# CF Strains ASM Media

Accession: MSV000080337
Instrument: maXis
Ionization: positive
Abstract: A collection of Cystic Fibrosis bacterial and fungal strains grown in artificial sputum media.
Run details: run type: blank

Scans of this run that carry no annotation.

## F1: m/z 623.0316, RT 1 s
strong (>30%): 477.9926 540.0045 558.0152 623.0321
medium (5-30%): 171.1497 204.9526 269.9356 308.2906 308.9401 329.9539 331.9536 352.0250 395.9707 413.9726 475.9932 520.0027 541.0091 542.0191

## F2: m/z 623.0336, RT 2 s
strong (>30%): 540.0050 623.0331
medium (5-30%): 168.0062 289.9376 290.9222 291.9992 331.9484 393.9680 411.9813 413.9747 415.9723 457.9953 475.9926 477.9881 478.9782 541.0080 542.0068 558.0114

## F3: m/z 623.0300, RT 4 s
strong (>30%): 477.9921 540.0039 558.0151 623.0313
medium (5-30%): 245.9375 329.9580 333.9543 349.9618 351.9530 393.9623 415.9662 455.9858 456.9860 475.9978 478.9684 479.0070 541.0060 560.0110

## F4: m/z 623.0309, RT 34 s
strong (>30%): 393.9760 477.9940 540.0043 623.0298
medium (5-30%): 128.9722 245.9347 248.9836 331.9531 351.9655 413.9718 415.9716 455.9892 457.9900 475.9936 493.9962 541.0056 558.0173 559.0121

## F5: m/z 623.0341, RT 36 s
strong (>30%): 477.9945 540.0089 541.0113 558.0189 623.0290
medium (5-30%): 246.9773 267.9445 287.9481 289.9431 290.9233 331.9526 351.9632 354.9421 393.9701 413.9777 425.8680 455.9926 457.9881

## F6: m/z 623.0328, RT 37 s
strong (>30%): 540.0042 558.0128 623.0337
medium (5-30%): 204.9695 322.8567 331.9519 333.9461 354.9461 393.9738 413.9758 414.9693 415.9738 416.0634 455.9876 475.9933 477.9956 478.9937 541.0054

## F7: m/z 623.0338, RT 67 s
strong (>30%): 540.0090 623.0337
medium (5-30%): 194.8641 202.9717 312.9581 329.9634 368.9713 371.9786 391.9747 414.9536 415.9734 416.9644 457.9803 475.9998 476.9946 477.9863 541.0160 558.0192

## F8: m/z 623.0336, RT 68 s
strong (>30%): 540.0074 558.0162 623.0340
medium (5-30%): 125.9941 290.9289 331.9644 333.9456 349.9626 351.9575 393.9721 413.9806 415.9709 455.9869 475.9889 477.9905 478.9976 540.8704 541.0204

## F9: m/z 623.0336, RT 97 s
strong (>30%): 475.9916 477.9933 540.0057 558.0103 623.0362
medium (5-30%): 125.9895 182.9692 287.9513 289.9403 290.9273 291.9488 331.9510 373.9637 393.9813 398.9655 416.9599 455.9820 457.9847

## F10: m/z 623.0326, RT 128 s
strong (>30%): 540.0063 623.0359
medium (5-30%): 170.9700 204.9785 245.9349 291.9439 331.9553 353.9662 373.9590 393.9684 395.9679 411.9861 415.9764 457.9777 475.9930 477.9897 558.0207 597.5401

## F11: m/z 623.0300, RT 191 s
strong (>30%): 540.0070 558.0107 623.0311
medium (5-30%): 185.9467 208.9617 212.9256 269.9323 393.9724 411.9801 413.9723 415.9708 455.9847 475.9903 477.9912 478.9754 540.0897 541.0118 558.1185

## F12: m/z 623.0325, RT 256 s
strong (>30%): 477.9907 540.0053 558.0198 623.0333
medium (5-30%): 121.0214 158.9049 190.2051 248.9208 259.1667 274.9395 331.9530 333.9438 371.9702 393.9705 413.9799 415.9686 447.8151 455.9837

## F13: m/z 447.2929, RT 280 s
strong (>30%): 447.2921
medium (5-30%): 117.9985 184.9938 188.9541 190.9650 206.9752 237.9083 243.8906 246.9923 255.1182 262.8596 262.9047 267.9308 288.9299 293.8364 298.8736 315.0177 380.8591

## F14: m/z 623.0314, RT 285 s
strong (>30%): 477.9931 540.0052 558.0164 623.0284
medium (5-30%): 125.9983 269.9391 289.9402 309.9612 311.9491 331.9567 351.9594 393.9743 395.9702 406.9413 455.9811 475.9922 493.1563 541.1326

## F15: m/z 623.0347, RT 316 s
strong (>30%): 477.9914 540.0084 558.0153 623.0313
medium (5-30%): 123.0393 268.9823 270.9884 292.9251 377.0902 391.9839 393.9717 413.9743 416.9552 454.3374 455.9794 475.9799 541.0059 547.4307

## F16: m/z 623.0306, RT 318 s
strong (>30%): 393.9685 413.9732 475.9991 477.9912 540.0058 541.0048 558.0341 623.0284
medium (5-30%): 145.0981 163.0027 186.9646 245.0063 270.9817 353.9520 367.9779 373.9750 542.0161 602.0244

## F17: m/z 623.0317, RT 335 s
strong (>30%): 125.9934 353.9560 413.9758 477.9862 540.0052 541.0142 621.4172 623.0306
medium (5-30%): 185.9441 271.7186 331.9498 351.9673 415.9720 457.9766 459.7770 479.0004 541.9979 602.0242

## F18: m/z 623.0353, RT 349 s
strong (>30%): 269.9396 475.9926 477.9911 540.0060 558.0199 623.0314
medium (5-30%): 145.9998 164.9346 247.9384 249.0428 289.9405 310.0152 349.9815 351.9600 393.9741 413.9933 493.9997 621.4152

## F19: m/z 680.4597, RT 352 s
strong (>30%): 680.4636
medium (5-30%): 187.1058 225.1750 323.1665 343.1378 344.8928 404.7824 423.1266 447.3136 478.8221 552.0346 570.8651 588.9350 629.8795 637.0188 663.0830 674.1494 678.7352

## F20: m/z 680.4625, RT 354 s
strong (>30%): 680.4619
medium (5-30%): 126.0964 209.1227 256.2719 343.0018 347.9861 358.9810 360.9233 375.0083 415.1748 472.0608 505.7637 506.6984 539.3121 581.0984 621.3728 660.0413 671.8138

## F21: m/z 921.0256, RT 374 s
strong (>30%): 115.0376 304.2696 313.2707 344.9048 433.1471 477.2066 488.8757 538.0167 565.9851 633.0731 700.8464 741.3412 813.8420 824.9834 831.9407 832.2332 833.0420 880.4811

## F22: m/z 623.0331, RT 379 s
strong (>30%): 393.9760 475.9955 477.9883 540.0060 623.0315
medium (5-30%): 114.9225 140.0099 169.1275 182.1553 255.8333 287.9434 290.9238 351.9686 353.9543 455.9843 541.0103 550.2531 558.0195

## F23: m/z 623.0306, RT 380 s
strong (>30%): 331.9547 475.9941 540.0051 558.0147 623.0326
medium (5-30%): 143.0200 292.9272 330.9433 349.9728 351.9608 373.9582 393.0312 393.9744 395.9587 415.9678 422.2483 455.9834 477.9954

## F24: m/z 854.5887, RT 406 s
strong (>30%): 157.1355 234.1752 287.0643 352.7750 442.7850 493.0017 528.8657 539.1183 596.3200 677.0434 749.8508 760.3713 792.4955 809.9889 852.6558 854.5860
medium (5-30%): 458.9077 703.0413

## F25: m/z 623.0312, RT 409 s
strong (>30%): 393.9915 477.9883 540.0054 558.0169 623.0317
medium (5-30%): 118.0027 206.9808 243.9339 271.9347 289.9950 300.1187 353.9631 413.9764 415.9747 455.9872 476.0078 541.0238 567.1667

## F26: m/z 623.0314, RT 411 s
strong (>30%): 125.9959 331.9510 393.9683 413.9764 415.9717 456.9845 477.9855 478.9892 540.0081 558.0170 620.3746 623.0331
medium (5-30%): 89.9905 262.0574 292.9576 328.9561 353.9623 395.0235

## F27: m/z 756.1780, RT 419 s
strong (>30%): 184.0739
medium (5-30%): 104.1042 227.1451 247.0953 317.7116 338.2726 472.1513 474.2092 541.2664 541.7197 546.6024 565.9222 574.8045 613.5485 618.5514 667.1281 677.0223 751.1137

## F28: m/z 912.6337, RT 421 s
strong (>30%): 118.0981 239.9552 270.1762 283.0263 286.9909 288.0189 343.2751 418.0282 900.0837 910.5925 912.6317
medium (5-30%): 175.1363 579.0747 626.7026 725.5414 852.9770 876.4398 893.0247

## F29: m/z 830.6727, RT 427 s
strong (>30%): 184.0721
medium (5-30%): 231.0110 233.1793 253.1342 424.1494 478.3131 575.5002 577.5160 592.8681 675.0630 684.9741 687.6143 689.6487 738.9433 776.5377 784.9692 791.0795 812.6774

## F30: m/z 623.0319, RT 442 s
strong (>30%): 393.9647 415.9759 477.9893 540.0029 623.0322
medium (5-30%): 99.9959 140.0099 165.0011 270.2004 283.2379 331.9522 352.9532 393.8636 395.9770 403.2249 455.9880 478.9991 558.0098

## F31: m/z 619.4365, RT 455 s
strong (>30%): 152.0957 208.9646 248.9737 260.8523 266.9197 331.9483 359.2522 373.9735 380.0486 424.0883 435.9889 455.9781 475.9971 477.9877 540.0079 558.0110 558.0809 619.4381

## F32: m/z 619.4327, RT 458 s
strong (>30%): 167.9455 244.9785 270.0012 278.1359 353.9543 414.9688 455.9821 540.0106 558.0158 617.3762 619.4357
medium (5-30%): 167.9977 276.0909 279.1912 282.2820 308.9089 390.1012 462.9411

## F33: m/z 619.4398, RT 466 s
strong (>30%): 353.9527 540.0107 619.4313
medium (5-30%): 106.9941 147.1191 162.0653 168.0023 185.0752 233.0768 245.1748 264.2700 267.9410 269.9426 394.0178 475.9908 477.0174 545.3821 558.0197

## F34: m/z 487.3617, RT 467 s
strong (>30%): 487.3615
medium (5-30%): 147.0542 153.0021 204.9361 242.2858 271.0512 318.0955 318.8937 351.2357 460.1959 475.2377

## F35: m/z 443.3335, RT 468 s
strong (>30%): 443.3345
medium (5-30%): 83.0853 124.9986 164.9298 171.1084 174.1038 185.9524 219.1345 223.1013 242.7499 242.9915 299.1628 303.9228 322.1710 340.2175 368.1273 409.8423 441.3438

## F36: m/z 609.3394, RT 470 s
strong (>30%): 609.3386
medium (5-30%): 164.1494 179.1282 227.1004 279.1611 282.9636 335.0415 395.9136 415.1751 426.3965 433.3576 467.1934 491.3174 495.2555 508.8309 517.2369 607.4147 607.5646

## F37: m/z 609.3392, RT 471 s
strong (>30%): 609.3411
medium (5-30%): 198.9948 210.9927 227.2593 239.0965 243.0688 264.1667 265.1595 287.2599 320.2256 326.8977 375.8830 435.2923 437.1315 451.0428 493.8146 604.2346 606.5432

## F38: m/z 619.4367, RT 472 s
strong (>30%): 393.9686 475.9855 477.9918 540.0087 558.0165 619.4449
medium (5-30%): 98.9155 177.0220 191.0476 263.1948 265.2695 273.1459 291.9315 291.9689 387.2207 391.9840 470.5466 616.3640

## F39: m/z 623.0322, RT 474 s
strong (>30%): 264.2627 477.9925 493.9963 540.0054 541.0082 621.4290 623.0316
medium (5-30%): 112.9977 125.9893 169.1402 192.1398 244.9348 393.9687 415.9774 456.0398 475.9927 542.0070 558.0169

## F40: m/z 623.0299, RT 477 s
strong (>30%): 264.2665 393.9729 413.9796 415.9766 477.9860 540.0076 623.0358
medium (5-30%): 125.9915 167.9994 247.9460 312.9042 331.9532 455.9773 475.9802 541.0001 558.0192 620.4340 621.4074

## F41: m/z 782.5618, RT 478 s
strong (>30%): 184.0731
medium (5-30%): 85.0994 97.0971 146.9846 345.7056 394.3130 445.9108 542.4951 590.5331 595.5046 597.5291 598.5062 666.4797 667.4888 723.5016 725.5486 782.5579
weak (<5%): 681.5817

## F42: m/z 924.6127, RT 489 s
strong (>30%): 922.0097 923.0045
medium (5-30%): 147.0540 162.0791 222.1166 327.2610 337.2696 339.2897 352.8576 432.6837 517.1697 589.5347 591.5378 592.9617 688.8469 760.5862 769.5759 772.4903

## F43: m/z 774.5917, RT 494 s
strong (>30%): 184.0746
medium (5-30%): 131.0688 140.0687 191.1273 195.0135 271.1063 305.1575 329.9742 384.3043 392.2910 431.1301 443.2749 466.3389 480.2419 577.5155 595.4713 603.5480 644.0077

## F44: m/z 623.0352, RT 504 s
strong (>30%): 264.2693 477.9917 540.0072 558.0121 623.0314
medium (5-30%): 181.1478 188.9650 218.8812 252.2624 285.9494 287.9499 289.9479 327.9659 381.0300 393.9670 413.9676 588.3811 602.0301

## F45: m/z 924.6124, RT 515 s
strong (>30%): 922.0065
medium (5-30%): 95.0843 150.0144 162.0751 181.1586 208.9419 283.0139 334.1072 339.2830 389.3125 486.3294 532.2775 591.5356 593.5482 599.4925 662.6390 824.6060 923.0125

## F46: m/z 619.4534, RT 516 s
strong (>30%): 117.0886 172.1164 175.1365 229.0072 233.1774 256.8077 264.2693 265.2780 272.8116 382.8803 407.2996 414.7227 448.3461 601.6345 604.5880 605.6099 610.5215 617.2443

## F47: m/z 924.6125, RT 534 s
strong (>30%): 162.0764 591.5400 922.0076
medium (5-30%): 162.1058 163.0842 184.0685 248.1720 280.2621 304.1414 592.5376 593.5261 614.2594 781.5505 784.6545 921.6274 921.7777 922.1497 923.0106

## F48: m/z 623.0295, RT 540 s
strong (>30%): 264.2708 265.2713 393.8828 415.9673 455.9913 457.9768 477.9944 540.0060 558.0258 621.4495 623.0320
medium (5-30%): 82.0771 102.9997 184.0783 247.2373 458.9799 557.9750 587.9708

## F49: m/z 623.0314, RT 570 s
strong (>30%): 236.2342 264.2693 265.2708 475.9880 477.9904 540.0128 558.0134 623.0335
medium (5-30%): 51.0376 93.0695 282.2839 310.3219 429.9751 453.3084 458.0056 471.6510 541.0098 619.3904

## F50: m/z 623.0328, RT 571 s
strong (>30%): 252.2711 264.2671 265.2699 282.2743 475.9842 477.9897 540.0063 623.0327
medium (5-30%): 165.1237 351.9600 395.9689 413.9776 415.9674 455.9743 478.9908 558.0118 559.0068 605.6101

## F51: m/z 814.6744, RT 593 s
strong (>30%): 184.0733
medium (5-30%): 185.0771 207.9969 252.2688 264.2674 604.5950 616.5975 618.6196 634.6190 756.5471 811.6068
weak (<5%): 86.0980 120.9631 183.9957 524.1492 577.5230 755.2490 811.1487

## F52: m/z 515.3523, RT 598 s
strong (>30%): 515.3544
medium (5-30%): 87.0411 170.0876 181.9511 202.1080 228.2609 256.2645 258.2581 269.1391 283.2643 284.8120 290.8317 320.9975 331.2134 345.8127 371.2337 469.3177 471.3267

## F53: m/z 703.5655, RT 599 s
strong (>30%): 184.0735
medium (5-30%): 111.1185 117.0923 124.9970 125.0138 140.9592 166.0571 185.0746 216.1750 233.1803 339.2897 548.4257 563.5092 563.5461 605.5479 606.5497 644.5869 701.4025

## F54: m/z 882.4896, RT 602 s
strong (>30%): 305.9813 880.4728 882.4843
medium (5-30%): 95.0031 104.1085 164.0071 203.1272 208.0724 243.8446 245.1345 283.0214 286.9860 306.0615 307.0360 307.9830 618.5532 740.5084 880.7612

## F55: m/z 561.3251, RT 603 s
strong (>30%): 310.3119 559.5189 561.3263
medium (5-30%): 87.0415 88.9322 213.0102 282.2823 297.2851 299.2987 309.3251 339.9683 437.2484 457.2833 515.3215 545.5586 558.6270 559.3777 559.4542

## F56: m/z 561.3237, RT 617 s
strong (>30%): 282.2800 310.3093 327.3356 559.3819
medium (5-30%): 181.0785 263.1953 277.7749 281.2964 282.3390 299.3067 309.3243 310.2172 324.3261 399.3904 400.0345 432.3903 464.2040 559.5176

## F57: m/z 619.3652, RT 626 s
strong (>30%): 264.2659 604.5942 619.3664
medium (5-30%): 118.0977 151.1190 200.9424 203.2455 252.2620 262.2467 309.2262 451.9796 452.9902 490.2997 560.5275 586.5878 602.7781 616.5811 617.5049

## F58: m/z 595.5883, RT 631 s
strong (>30%): 264.2667 310.3115
medium (5-30%): 237.2435 241.1850 265.2695 266.2903 287.1655 288.9874 309.3294 312.3246 313.2773 325.2787 327.3343 337.1625 337.3596 338.3388 339.3377 593.5701

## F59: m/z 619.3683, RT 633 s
strong (>30%): 264.2676 282.2778 291.9379 331.9460 455.9837 477.9881 540.0111 558.0159 560.5026 616.5766 619.3671
medium (5-30%): 137.1362 199.1292 216.0610 262.0736 290.0051 530.1690 617.5685

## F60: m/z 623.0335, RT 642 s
strong (>30%): 236.2407 264.2693 282.2805 604.6109 619.5168 620.3724 621.3445 623.0251
medium (5-30%): 149.0786 157.1333 265.2803 406.3168 441.6740 515.4672 605.6063 619.3638 620.5243 621.3826

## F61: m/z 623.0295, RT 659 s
strong (>30%): 264.2676 540.0023 619.3684
medium (5-30%): 134.0303 203.1242 208.9707 215.0866 227.9852 265.2713 282.2782 331.9489 337.1408 351.9643 541.0205 558.1288 575.3729 620.3757 623.0297

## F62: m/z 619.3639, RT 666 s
strong (>30%): 264.2643 282.2721 475.9883 540.0061 558.0205 619.3679
medium (5-30%): 121.0996 246.0865 265.2658 281.2899 297.2563 305.7575 409.9935 451.3157 477.9690 544.1456 573.3675 617.5172

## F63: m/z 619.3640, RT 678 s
strong (>30%): 110.0982 210.0463 264.2710 269.9320 278.9180 345.1031 416.0052 418.0186 540.0085 573.3570 619.3647
medium (5-30%): 263.2559 333.9394 340.3559 359.2030 425.1571 476.0031 617.5945

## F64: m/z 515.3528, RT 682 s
strong (>30%): 515.3560
medium (5-30%): 168.0381 252.0603 256.3006 280.8607 283.2540 293.2744 336.8042 347.0264 354.8164 365.7962 381.7956 392.9524 415.8052 455.7746 469.3176 472.7651 512.5178

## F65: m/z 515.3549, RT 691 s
strong (>30%): 515.3546
medium (5-30%): 124.0269 226.9745 230.1270 258.1817 270.1284 280.8641 284.0848 312.3069 336.8153 363.7841 383.7937 467.3608 469.3141 471.3875 512.5063 513.4327 513.4956

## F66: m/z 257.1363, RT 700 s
strong (>30%): 146.0595 147.0679 175.0625 189.0756
medium (5-30%): 128.0640 130.0634 130.0852 133.0504 143.0701 148.1043 157.0708 158.0514 173.0796 174.0512 188.0666 188.0917 200.0759 237.1303

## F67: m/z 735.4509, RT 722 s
strong (>30%): 184.0721 735.4543
medium (5-30%): 185.0685 226.9547 244.2888 252.2536 286.1868 291.2397 355.1920 473.2810 474.3541 484.8891 591.5353 592.5339 617.5404 667.5873 732.5515 732.6807

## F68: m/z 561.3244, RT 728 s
strong (>30%): 559.3760 559.5166 561.3207
medium (5-30%): 109.0994 160.9685 212.9662 242.2850 264.2762 299.2653 308.2066 309.3348 310.3165 316.9786 457.2822 491.5063 498.8713 515.3195 522.5120

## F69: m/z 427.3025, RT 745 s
strong (>30%): 427.3011
medium (5-30%): 117.0327 135.1135 136.0022 142.9935 279.0904 309.2816 311.2941 316.1714 343.9882 359.2060 361.2698 371.1524 373.1465 373.4345 425.2874

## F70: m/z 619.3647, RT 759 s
strong (>30%): 264.2740 573.3630 619.3640
medium (5-30%): 88.0533 151.1486 198.8714 203.1269 268.3085 282.2796 289.9476 303.7735 350.9742 411.0098 540.0230 595.3499 598.3754 615.0371 617.4127

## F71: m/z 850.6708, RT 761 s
strong (>30%): 850.6710
medium (5-30%): 86.0978 158.9898 168.0793 186.1202 233.1796 300.9700 305.9912 440.9129 458.8820 722.4879 780.5678 781.5096 781.5579 782.5269 783.5894 790.0239 848.5240

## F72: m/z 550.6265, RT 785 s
strong (>30%): 550.6231
medium (5-30%): 80.9500 90.9870 111.1164 156.1377 166.9857 179.1040 202.1023 239.2375 266.2769 267.0335 287.9910 327.2207 359.2106 401.8681 511.0117 547.5414 549.0588

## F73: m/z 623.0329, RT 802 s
strong (>30%): 540.0065 623.0270
medium (5-30%): 90.9775 145.0502 264.2697 265.8911 333.9396 334.9647 373.9427 415.9243 426.8600 455.9951 477.9818 538.0293 540.0573 541.0225 558.0143 609.8857
